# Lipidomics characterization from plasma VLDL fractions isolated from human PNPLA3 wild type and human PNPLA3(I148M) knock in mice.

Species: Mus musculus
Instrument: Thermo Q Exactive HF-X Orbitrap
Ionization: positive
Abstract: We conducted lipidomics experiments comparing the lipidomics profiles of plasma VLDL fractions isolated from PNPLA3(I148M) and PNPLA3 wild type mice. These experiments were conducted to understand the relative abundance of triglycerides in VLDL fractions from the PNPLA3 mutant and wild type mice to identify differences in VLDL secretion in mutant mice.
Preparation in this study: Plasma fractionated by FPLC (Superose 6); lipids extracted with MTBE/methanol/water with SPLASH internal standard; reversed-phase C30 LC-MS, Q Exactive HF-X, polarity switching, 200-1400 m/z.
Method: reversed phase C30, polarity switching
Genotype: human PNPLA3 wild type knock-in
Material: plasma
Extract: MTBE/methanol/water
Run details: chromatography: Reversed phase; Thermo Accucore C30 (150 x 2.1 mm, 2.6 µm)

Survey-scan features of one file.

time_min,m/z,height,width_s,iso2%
23.66,288.2532,1.2e5,10,-
23.67,990.8660,2.4e5,117,-
23.67,452.3582,1.9e5,84,-
23.67,378.3212,1.8e5,11,-
23.67,215.1390,1.4e5,7,-
23.67,364.3050,1.3e5,9,-
23.67,563.5337,1.2e5,10,-
23.70,278.1601,1.9e5,57,-
23.70,420.3317,1.5e5,12,-
23.70,476.3068,1.4e5,6,-
23.70,218.1500,1.2e5,7,-
23.71,213.0867,2.1e5,80,-
23.71,226.1550,1.1e5,6,-
23.74,475.3936,1.5e5,14,-
23.74,309.1535,1.4e5,9,-
23.74,273.1312,1.4e5,7,-
23.76,920.9010,2.7e5,11,-
23.76,1043.0305,1.6e5,24,-
23.76,392.2877,1.4e5,11,-
23.77,549.5383,1.9e5,26,-
23.77,381.3404,1.3e5,6,-
23.79,414.2699,1.6e5,6,-
23.79,310.1122,1.3e5,17,-
23.79,584.4740,1.1e5,7,-
23.80,220.1057,2.2e5,145,-
23.80,1071.9408,1.4e5,4,-
23.80,208.1446,1.1e5,7,-
23.82,227.1002,3.7e5,147,-
23.82,270.1559,1.7e5,61,-
23.82,993.0674,1.3e5,10,-
23.83,421.3649,1.4e5,6,-
23.83,413.3240,1.3e5,10,-
23.83,294.2279,1.2e5,12,-
23.85,276.1192,2.2e5,46,-
23.85,305.1573,1.8e5,37,-
23.85,325.2598,1.5e5,22,-
23.85,215.1390,1.5e5,17,-
23.85,442.3294,1.3e5,9,-
23.86,547.2889,1.9e5,75,-
23.86,765.7199,1.6e5,18,-
23.86,229.1048,1.5e5,11,-
23.86,537.5057,1.3e5,8,-
23.86,767.7191,1.1e5,6,-
23.87,408.3321,2.2e5,57,-
23.87,357.1518,1.7e5,11,-
23.87,245.1608,1.6e5,51,-
23.87,295.1514,1.5e5,18,-
23.87,371.1021,1.3e5,11,-
23.87,252.1451,1.2e5,11,-
23.89,301.1262,2.0e5,85,-
23.89,249.1330,1.8e5,50,-
23.89,875.7556,1.7e5,7,-
23.89,320.1464,1.5e5,10,-
23.89,311.2079,1.4e5,20,-
23.89,689.6436,1.3e5,8,-
23.89,563.5342,1.2e5,10,-
23.89,230.1016,1.2e5,9,-
23.90,265.0907,3.5e5,210,-
23.90,477.4783,2.0e5,11,-
23.90,321.2643,1.7e5,32,-
23.90,420.3318,1.5e5,22,-
23.90,212.1394,1.5e5,10,-
23.92,406.3291,4.2e5,145,-
23.92,680.5788,4.1e5,143,-
23.92,393.3203,3.9e5,241,-
23.92,283.2243,3.6e5,147,-
23.92,751.6329,3.3e5,143,-
23.92,263.1114,1.6e5,11,-
23.92,801.4948,1.6e5,26,-
23.92,297.2033,1.5e5,6,-
23.92,321.2037,1.2e5,9,-
23.92,203.1503,1.2e5,9,-
23.93,669.6289,2.0e5,8,-
23.93,225.2074,1.9e5,14,-
23.93,453.3982,1.9e5,32,-
23.93,757.6933,1.7e5,21,-
23.93,232.1655,1.6e5,39,-
23.93,293.1721,1.6e5,13,-
23.93,327.2019,1.5e5,8,-
23.93,279.1577,1.4e5,15,-
23.93,310.3105,1.1e5,8,-
23.96,432.2382,1.8e5,99,-
23.96,815.7168,1.7e5,38,-
23.96,392.2880,1.6e5,8,-
23.96,251.1252,1.5e5,21,-
23.96,743.6781,1.5e5,11,-
23.96,327.3007,1.3e5,12,-
23.98,453.3254,1.6e5,16,-
23.98,1071.9406,1.5e5,5,-
23.98,993.0686,1.3e5,9,-
23.99,524.3676,1.8e5,16,-
23.99,285.1922,1.5e5,12,-
23.99,205.0748,1.4e5,18,-
23.99,413.3237,1.3e5,5,-
23.99,297.1922,1.2e5,5,-
24.01,263.0815,1.9e5,111,-
24.01,894.8858,1.8e5,5,-
24.01,233.1010,1.3e5,6,-
24.02,408.3321,1.5e5,4,-
24.02,475.3933,1.5e5,15,-
24.02,432.2805,1.5e5,18,-
24.02,361.0336,1.3e5,11,-
24.02,218.1082,1.1e5,8,-
24.04,210.0850,2.0e5,77,-
24.04,272.1857,1.8e5,18,-
24.04,320.1464,1.3e5,10,-
24.04,288.1301,1.3e5,11,-
24.05,719.6505,2.5e5,108,-
24.05,310.1123,1.7e5,4,-
24.05,224.7763,1.6e5,11,-
24.05,295.1513,1.6e5,17,-
24.05,339.2504,1.3e5,11,-
24.06,685.4361,4.3e5,143,-
24.06,440.3140,1.7e5,12,-
24.06,216.1458,1.3e5,9,-
24.06,238.1914,1.1e5,5,-
24.08,361.2329,1.5e5,11,-
24.09,429.3187,1.6e5,33,-
24.09,1071.9398,1.6e5,28,-
24.09,224.1501,1.5e5,37,-
24.11,674.6202,1.6e5,8,-
24.11,309.1534,1.4e5,8,-
24.11,362.9262,1.3e5,5,-
24.11,222.1713,1.1e5,6,-
24.12,744.6741,2.0e5,58,-
24.12,740.7019,1.5e5,13,-
24.14,1042.0270,2.1e5,56,-
24.14,219.1241,1.4e5,4,-
24.14,286.1341,1.2e5,11,-
24.15,335.9782,1.8e5,39,-
24.15,1126.1216,1.7e5,42,-
24.15,769.6917,1.6e5,10,-
24.15,730.6568,1.6e5,5,-
24.15,273.1313,1.6e5,25,-
24.15,341.2299,1.5e5,84,-
24.15,252.1812,1.5e5,14,-
24.15,413.3239,1.3e5,6,-
24.17,273.1922,1.1e5,8,-
24.18,215.1755,2.2e5,144,-
24.18,278.2690,1.8e5,75,-
24.18,229.1047,1.5e5,19,-
24.18,381.3404,1.5e5,24,-
24.18,204.1343,1.5e5,12,-
24.18,215.1390,1.4e5,8,-
24.20,343.2242,2.3e5,148,-
24.20,453.3253,1.8e5,13,-
24.20,743.6781,1.6e5,16,-
24.20,393.2975,1.4e5,7,-
24.20,240.1531,1.4e5,10,-
24.20,327.3005,1.4e5,5,-
24.20,288.1300,1.3e5,8,-
24.21,272.1547,3.3e5,148,-
24.21,261.1961,1.8e5,102,-
24.21,228.1456,1.7e5,44,-
24.21,282.1920,1.4e5,12,-
24.21,993.0673,1.4e5,7,-
24.22,757.6932,1.6e5,49,-
24.22,252.1085,1.5e5,23,-
24.24,1021.0990,1.6e5,23,-
24.24,293.1969,1.6e5,25,-
24.24,205.0749,1.2e5,5,-
24.25,264.1811,1.6e5,20,-
24.27,378.3211,1.7e5,45,-
24.28,263.1866,2.0e5,64,-
24.28,419.3150,1.8e5,32,-
24.28,251.1252,1.2e5,10,-
24.28,600.4686,1.2e5,4,-
24.30,269.0646,3.9e5,148,-
24.30,409.1982,2.5e5,143,-
24.30,214.1802,1.8e5,48,-
24.30,740.7009,1.6e5,14,-
24.30,875.7559,1.4e5,10,-
24.30,309.1670,1.3e5,5,-
24.30,243.1705,1.2e5,11,-
24.31,483.2720,2.6e5,143,-
24.31,313.1983,1.9e5,87,-
24.31,245.1361,1.8e5,27,-
24.31,255.2179,1.8e5,17,-
24.31,325.2598,1.6e5,28,-
24.31,339.2503,1.4e5,14,-
24.31,339.2139,1.4e5,9,-
24.31,230.1752,1.3e5,7,-
24.31,327.2019,1.2e5,6,-
24.33,335.2189,2.1e5,47,-
24.33,224.7752,1.7e5,16,-
24.33,293.1721,1.7e5,11,-
24.33,689.6435,1.6e5,20,-
24.33,238.1914,1.3e5,8,-
24.33,285.1921,1.3e5,10,-
24.33,343.2342,1.2e5,7,-
24.33,369.2611,1.2e5,10,-
24.33,251.1368,1.1e5,9,-
24.34,785.6883,2.7e5,146,-
24.34,518.2600,2.3e5,140,-
24.34,320.2558,2.0e5,74,-
24.34,542.4267,2.0e5,76,-
24.34,204.1240,1.9e5,32,-
24.34,217.1198,1.9e5,63,-
24.34,466.3755,1.8e5,19,-
24.34,414.2698,1.7e5,7,-
